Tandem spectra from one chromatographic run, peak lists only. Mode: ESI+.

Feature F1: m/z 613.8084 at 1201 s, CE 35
+++ (above 40% of base peak): [605.528, 190.512]

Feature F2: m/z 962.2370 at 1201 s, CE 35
+++ (above 40% of base peak): [831.832, 915.029]
++ (10-40%): [898.670]

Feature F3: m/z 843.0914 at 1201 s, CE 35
+++ (above 40% of base peak): [824.897, 753.047]
++ (10-40%): [814.740, 568.837]

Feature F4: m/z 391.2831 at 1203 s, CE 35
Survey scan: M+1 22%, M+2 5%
+++ (above 40% of base peak): [148.993, 279.915, 149.907, 373.886]
++ (10-40%): [166.937, 288.928, 349.117, 258.089, 345.988, 228.089]

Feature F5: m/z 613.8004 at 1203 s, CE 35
+++ (above 40% of base peak): [599.829]
++ (10-40%): [591.079, 552.655, 326.946, 269.147, 380.258]

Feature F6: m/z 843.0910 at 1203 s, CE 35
+++ (above 40% of base peak): [824.690, 831.716, 754.218]
++ (10-40%): [810.411, 778.878]

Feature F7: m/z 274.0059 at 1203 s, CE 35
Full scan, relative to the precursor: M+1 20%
+++ (above 40% of base peak): [233.101, 246.039, 255.771, 244.075, 230.950]
++ (10-40%): [123.050]

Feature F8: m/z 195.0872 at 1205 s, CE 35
+++ (above 40% of base peak): [137.950]
+ (below 10%): [151.105, 176.930, 132.896]

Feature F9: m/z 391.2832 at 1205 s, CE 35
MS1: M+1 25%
+++ (above 40% of base peak): [149.118, 279.924]
++ (10-40%): [279.286, 150.096, 167.819, 374.259]
+ (below 10%): [354.152, 167.129, 323.725, 346.888]

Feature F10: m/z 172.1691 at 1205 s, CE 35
+++ (above 40% of base peak): [130.935]
++ (10-40%): [153.902]
+ (below 10%): [155.054, 141.091]

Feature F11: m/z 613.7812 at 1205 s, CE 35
+++ (above 40% of base peak): [552.247, 596.846, 377.254, 577.761]

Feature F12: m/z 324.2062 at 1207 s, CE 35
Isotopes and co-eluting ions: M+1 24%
+++ (above 40% of base peak): [268.180]

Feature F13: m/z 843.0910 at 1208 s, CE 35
+++ (above 40% of base peak): [809.146, 692.653]

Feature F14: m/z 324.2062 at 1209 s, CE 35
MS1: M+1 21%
+++ (above 40% of base peak): [268.246]

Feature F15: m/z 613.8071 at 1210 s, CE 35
+++ (above 40% of base peak): [269.151]

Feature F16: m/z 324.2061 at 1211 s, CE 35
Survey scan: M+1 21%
+++ (above 40% of base peak): [268.165]

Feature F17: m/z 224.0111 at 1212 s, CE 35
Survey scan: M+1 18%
+++ (above 40% of base peak): [183.024]
++ (10-40%): [207.116, 200.793]
+ (below 10%): [206.114]

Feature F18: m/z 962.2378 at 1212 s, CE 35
+++ (above 40% of base peak): [285.614]

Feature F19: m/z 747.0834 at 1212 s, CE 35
+++ (above 40% of base peak): [693.037, 704.397, 728.039]
++ (10-40%): [722.450, 703.638, 620.882, 729.087, 665.231]

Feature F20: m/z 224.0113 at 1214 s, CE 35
+++ (above 40% of base peak): [182.883, 207.070]
+ (below 10%): [208.179, 200.884, 204.004, 178.109, 192.963, 195.118]

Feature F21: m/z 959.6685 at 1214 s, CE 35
+++ (above 40% of base peak): [888.741]
++ (10-40%): [381.223, 913.970]

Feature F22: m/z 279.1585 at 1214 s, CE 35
+++ (above 40% of base peak): [204.866]
++ (10-40%): [261.058, 148.973, 166.811]
+ (below 10%): [238.057, 208.788]

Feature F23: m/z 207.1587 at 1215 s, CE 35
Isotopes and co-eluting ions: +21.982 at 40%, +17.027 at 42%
+++ (above 40% of base peak): [151.026]
++ (10-40%): [145.011, 133.054, 189.036]
+ (below 10%): [163.147, 179.199, 88.964, 182.878, 161.051]

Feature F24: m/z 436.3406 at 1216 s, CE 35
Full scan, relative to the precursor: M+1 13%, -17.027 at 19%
+++ (above 40% of base peak): [391.065]
+ (below 10%): [376.836, 395.800, 395.104, 367.188, 369.884]

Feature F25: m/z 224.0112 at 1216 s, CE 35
+++ (above 40% of base peak): [182.877, 207.185]
++ (10-40%): [200.789]
+ (below 10%): [208.167, 178.108, 222.000, 204.166, 206.029]

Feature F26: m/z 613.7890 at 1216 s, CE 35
+++ (above 40% of base peak): [591.936]
++ (10-40%): [555.769]

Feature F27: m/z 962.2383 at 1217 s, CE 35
+++ (above 40% of base peak): [298.251, 832.829]
++ (10-40%): [952.973, 418.752, 525.108, 942.026]

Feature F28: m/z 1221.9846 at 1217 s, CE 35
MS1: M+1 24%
+++ (above 40% of base peak): [1090.127, 990.095]
++ (10-40%): [878.082, 889.943, 978.272, 958.288, 1090.982, 991.209, 778.268]
+ (below 10%): [879.365]

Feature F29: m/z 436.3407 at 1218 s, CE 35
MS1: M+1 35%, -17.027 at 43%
+++ (above 40% of base peak): [391.057]
+ (below 10%): [278.854]

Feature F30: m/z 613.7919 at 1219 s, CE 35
+++ (above 40% of base peak): [426.755]
++ (10-40%): [496.724]

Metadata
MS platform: LTQ-FT (Thermo Fisher Scientific)
Run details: a blank or control run
Data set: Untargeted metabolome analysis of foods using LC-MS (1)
